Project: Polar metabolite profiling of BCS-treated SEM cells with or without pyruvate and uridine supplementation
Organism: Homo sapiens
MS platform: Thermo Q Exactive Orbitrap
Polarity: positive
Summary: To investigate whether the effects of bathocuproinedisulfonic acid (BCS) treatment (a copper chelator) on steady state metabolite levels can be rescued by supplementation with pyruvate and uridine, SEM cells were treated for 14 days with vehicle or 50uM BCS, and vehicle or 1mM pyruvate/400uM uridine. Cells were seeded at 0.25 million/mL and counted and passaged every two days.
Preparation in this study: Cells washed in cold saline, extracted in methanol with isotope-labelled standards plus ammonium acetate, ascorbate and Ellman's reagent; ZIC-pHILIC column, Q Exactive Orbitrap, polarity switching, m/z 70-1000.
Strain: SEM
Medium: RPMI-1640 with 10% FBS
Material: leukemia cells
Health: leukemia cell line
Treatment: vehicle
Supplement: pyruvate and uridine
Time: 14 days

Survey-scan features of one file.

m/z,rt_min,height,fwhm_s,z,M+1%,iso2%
577.515,1.73,7.5e5,7,1,44,-
627.529,1.76,3.2e6,9,1,44,13
838.548,1.76,9.5e5,9,1,58,-
840.563,1.76,8.2e5,10,1,45,-
788.536,1.76,7.9e5,9,1,49,-
902.568,1.76,7.9e5,9,1,52,-
812.537,1.76,7.6e5,12,1,49,-
836.533,1.76,7.3e5,9,1,56,-
605.547,1.76,6.8e5,9,1,47,-
790.552,1.78,4.8e6,9,1,49,34
904.583,1.78,3.7e6,9,1,52,24
887.556,1.78,1.3e6,9,1,65,25
902.386,1.78,7.7e5,7,1,69,-
885.359,1.78,7.7e5,7,1,53,-
762.520,1.78,6.6e5,9,1,43,47
750.532,1.81,2.0e6,10,1,48,-
538.518,1.81,1.2e6,7,1,37,-
663.449,1.81,9.0e5,9,1,51,-
778.565,1.81,7.6e5,13,1,54,-
680.472,1.81,6.0e5,9,1,31,-
674.278,1.81,5.9e5,9,-,-,-
520.507,1.81,5.7e5,9,-,-,-
768.544,1.83,8.8e6,12,1,49,19
834.594,1.83,7.3e6,10,1,55,-
832.579,1.83,5.9e6,10,1,51,-
391.282,1.83,5.1e6,9,1,27,-
752.548,1.83,4.3e6,12,1,47,19
766.528,1.83,3.7e6,10,1,52,-
149.023,1.83,2.3e6,15,1,11,-
724.521,1.83,1.9e6,10,1,54,17
856.574,1.83,1.7e6,9,1,50,-
794.560,1.83,1.4e6,12,1,48,-
854.558,1.83,1.1e6,9,1,53,-
87.623,1.83,8.7e5,4,-,-,-
740.517,1.83,7.9e5,12,1,51,-
745.588,1.83,7.4e5,13,-,-,-
822.596,1.83,6.5e5,10,-,-,-
804.545,1.83,6.1e5,9,1,63,-
742.532,1.83,5.8e5,12,-,-,-
786.592,1.86,4.4e7,13,1,50,-
810.593,1.86,2.6e7,12,1,50,26
808.577,1.86,2.1e7,12,1,52,-
782.560,1.86,1.5e7,12,1,51,-
442.035,1.86,1.1e7,10,1,18,9
784.575,1.86,9.1e6,12,1,48,-
836.604,1.86,6.0e6,12,1,56,-
806.562,1.86,5.5e6,10,1,56,-
474.007,1.86,5.0e6,10,1,17,14
794.597,1.86,4.7e6,10,1,49,-
796.612,1.86,4.2e6,13,1,45,20
744.548,1.86,3.4e6,13,1,49,-
768.580,1.86,3.3e6,12,1,59,25
730.532,1.86,3.3e6,10,1,52,-
780.544,1.86,2.3e6,10,1,52,-
87.399,1.86,2.2e6,13,-,-,-
766.564,1.86,2.1e6,10,1,43,-
756.543,1.86,2.0e6,12,1,36,-
796.576,1.86,1.8e6,10,1,39,-
470.066,1.86,1.8e6,10,-,-,-
718.531,1.86,1.5e6,12,1,44,-
446.990,1.86,1.5e6,9,1,23,-
792.582,1.86,1.4e6,10,1,57,-
858.590,1.86,1.4e6,10,1,55,-
800.608,1.86,1.2e6,15,1,58,28
90.065,1.86,1.2e6,12,-,-,-
830.563,1.86,1.1e6,9,1,54,-
860.605,1.86,1.1e6,9,1,47,-
87.510,1.86,1.1e6,13,-,-,-
89.842,1.86,9.7e5,10,-,-,-
780.581,1.86,9.3e5,13,1,49,-
774.627,1.86,9.2e5,16,1,66,23
86.951,1.86,6.9e5,9,-,-,-
822.628,1.86,6.4e5,10,1,47,-
90.177,1.86,6.3e5,10,-,-,-
406.998,1.86,5.9e5,10,-,-,-
463.363,1.86,5.8e5,10,-,-,-
824.608,1.86,5.8e5,10,1,51,-
760.575,1.88,6.5e7,13,1,48,15
732.548,1.88,2.2e7,12,1,44,27
758.559,1.88,1.7e7,13,1,50,-
105.033,1.88,8.0e6,6,1,12,-
746.564,1.88,6.6e6,15,1,42,14
706.531,1.88,4.6e6,12,1,39,12
184.073,1.88,3.7e6,15,-,-,-
772.575,1.88,3.4e6,13,1,42,-
774.590,1.88,3.3e6,15,1,56,15
84.508,1.88,3.2e6,12,-,-,-
814.624,1.88,2.8e6,15,1,45,-
718.567,1.88,2.3e6,12,1,50,-
399.248,1.88,2.2e6,9,1,15,-
77.038,1.88,2.0e6,6,-,-,-
401.204,1.88,1.7e6,12,1,30,-
84.620,1.88,1.5e6,12,-,-,-
81.394,1.88,1.0e6,9,-,-,-
84.284,1.88,8.2e5,9,-,-,-
352.319,1.88,7.3e5,9,-,-,-
720.545,1.88,7.2e5,9,1,57,-
84.507,1.88,6.9e5,12,-,-,-
312.325,1.88,6.8e5,10,-,-,-
754.528,1.88,6.4e5,10,1,62,-
730.567,1.88,5.6e5,9,-,-,-
163.075,1.91,5.7e7,12,1,11,-
393.284,1.91,3.5e7,9,1,21,3
788.607,1.91,2.7e7,15,1,45,13
343.152,1.91,2.4e7,9,1,20,2
376.257,1.91,1.4e7,9,1,23,3
434.310,1.91,4.0e6,10,1,32,-
746.600,1.91,4.0e6,13,1,44,22
388.210,1.91,2.4e6,12,1,23,-
352.158,1.91,2.3e6,9,-,-,-
421.315,1.91,2.0e6,10,1,32,-
744.585,1.91,1.8e6,12,-,-,-
704.516,1.91,1.2e6,12,1,44,-
327.006,1.91,1.2e6,13,-,-,-
772.612,1.91,1.1e6,15,1,53,-
87.623,1.91,1.1e6,12,-,-,-
798.591,1.91,8.7e5,13,1,53,-
820.614,1.91,8.2e5,12,1,49,-
716.552,1.91,7.1e5,13,1,57,-
502.039,1.91,6.5e5,10,-,-,-
397.176,1.91,6.1e5,9,-,-,-
87.734,1.91,5.8e5,12,-,-,-
149.059,1.93,2.9e8,10,1,11,-
315.121,1.93,1.2e8,10,1,20,2
332.147,1.93,8.7e7,10,1,19,2
360.179,1.93,2.0e7,12,1,20,3
105.033,1.93,1.3e7,7,1,8,-
118.065,1.93,7.5e6,4,1,10,-
311.184,1.93,4.4e6,7,1,23,-
329.003,1.93,9.4e5,10,-,-,-
124.999,1.93,9.1e5,15,-,-,-
171.137,1.93,8.5e5,12,-,-,-
319.224,1.93,5.7e5,6,-,-,-
703.567,1.95,1.5e7,12,1,43,13
178.122,1.95,1.7e6,98,-,-,-
701.550,1.95,1.4e6,10,1,44,-
373.173,1.95,1.4e6,10,1,27,-
453.366,1.95,1.0e6,12,1,35,-
376.173,1.95,8.2e5,13,-,-,-
78.174,1.95,7.0e5,12,-,-,-
205.158,1.95,6.6e5,13,-,-,-
675.535,1.95,6.4e5,9,1,37,-
321.240,1.95,5.8e5,12,-,-,-
118.065,1.98,6.9e6,7,1,11,-
337.103,1.98,1.7e6,10,1,26,-
218.138,1.98,1.6e6,9,-,-,-
862.616,1.98,1.4e6,15,1,49,-
813.676,1.98,1.4e6,18,1,63,-
293.195,1.98,8.2e5,9,-,-,-
731.600,1.98,6.3e5,10,-,-,-
501.113,2.00,9.8e5,9,1,24,-
358.366,2.00,8.2e5,10,-,-,-
228.195,2.03,1.2e7,10,1,13,-
239.127,2.03,6.0e6,7,1,12,-
193.158,2.03,7.5e5,10,-,-,-
211.169,2.03,7.3e5,10,-,-,-
191.164,2.03,5.9e5,9,-,-,-
167.106,2.03,5.7e5,7,-,-,-
264.078,2.05,5.6e6,9,1,14,29
309.226,2.05,2.1e6,7,1,16,-
272.221,2.05,1.9e6,9,1,14,-
348.063,2.05,1.2e6,7,1,12,-
192.138,2.05,1.1e6,9,-,-,-
214.180,2.05,1.0e6,10,-,-,-
299.231,2.05,9.2e5,9,-,-,-
378.985,2.05,7.4e5,6,-,-,-
160.042,2.08,1.3e7,9,1,6,4
176.070,2.08,5.2e6,9,1,9,-
524.370,2.08,2.0e6,9,1,31,-
254.211,2.08,1.6e6,9,1,14,-
217.106,2.08,1.6e6,9,-,-,-
242.174,2.08,1.2e6,9,-,-,-
295.210,2.08,1.1e6,7,-,-,-
296.130,2.08,9.7e5,12,1,20,-
356.012,2.08,8.9e5,9,-,-,-
335.104,2.10,1.5e7,9,1,17,-
251.184,2.10,3.9e6,9,1,14,-
380.161,2.10,2.7e6,9,1,18,-
211.096,2.10,2.1e6,7,-,-,-
357.086,2.10,1.3e6,9,1,16,-
163.132,2.10,9.9e5,7,-,-,-
522.354,2.10,6.7e5,9,1,28,-
250.062,2.13,1.1e6,9,-,-,-
496.338,2.13,1.0e6,10,1,30,-
473.081,2.13,6.8e5,12,1,23,-
648.375,2.13,6.3e5,9,1,37,-
608.383,2.13,6.3e5,9,1,33,-
240.195,2.13,6.0e5,9,-,-,-
216.195,2.15,2.3e6,7,1,14,-
564.355,2.15,1.0e6,9,1,31,-
604.351,2.15,6.5e5,9,1,35,-
476.304,2.18,1.8e6,7,1,26,-
520.331,2.18,1.4e6,7,1,28,-
237.169,2.18,1.3e6,9,1,14,-
309.125,2.18,7.3e5,9,-,-,-
560.323,2.18,6.9e5,9,-,-,-
226.180,2.20,8.5e7,7,1,14,1
244.190,2.20,5.6e7,7,1,14,1
198.185,2.20,3.9e6,7,1,12,-
289.247,2.20,3.4e6,7,1,18,-
